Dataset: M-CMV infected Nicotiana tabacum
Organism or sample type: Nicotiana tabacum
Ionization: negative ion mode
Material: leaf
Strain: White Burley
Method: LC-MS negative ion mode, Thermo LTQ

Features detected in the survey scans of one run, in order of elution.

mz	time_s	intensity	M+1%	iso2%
510.2	290	5.4e3	30	26
469.5	290	7.9e2	-	-
569.4	290	6.5e2	-	-
613.4	290	5.3e2	-	-
539.1	290	5.0e2	-	-
387.2	290	1.7e3	-	-
568.7	290	8.0e2	-	-
469.1	290	7.4e2	-	-
742.8	290	6.5e2	-	-
601.3	290	6.1e2	-	-
552.3	290	6.0e2	-	-
609.5	290	5.8e2	-	-
432.4	290	5.4e2	-	-
299.3	291	2.7e3	33	-
465.3	291	1.2e3	-	-
352.5	291	1.1e3	-	-
286.6	291	1.0e3	-	-
473.3	291	8.2e2	-	-
537.1	291	6.3e2	-	-
384.4	291	5.9e2	-	-
641.3	291	5.5e2	-	-
228.3	292	1.7e3	-	-
356.6	292	1.4e3	-	-
645.5	292	1.0e3	-	-
517.3	292	9.7e2	-	-
418.3	292	6.2e2	-	-
266.5	292	5.7e2	-	-
555.1	292	5.5e2	-	-
338.4	292	5.0e2	-	-
410.2	292	2.8e3	-	-
489.3	292	1.3e3	44	-
385.0	292	7.4e2	-	-
110.1	292	6.3e2	-	-
254.7	293	2.7e3	-	-
412.2	293	1.6e3	-	-
619.4	293	1.5e3	46	-
618.8	293	8.6e2	-	-
753.6	293	6.2e2	-	-
701.3	293	6.0e2	-	-
612.6	293	5.9e2	-	-
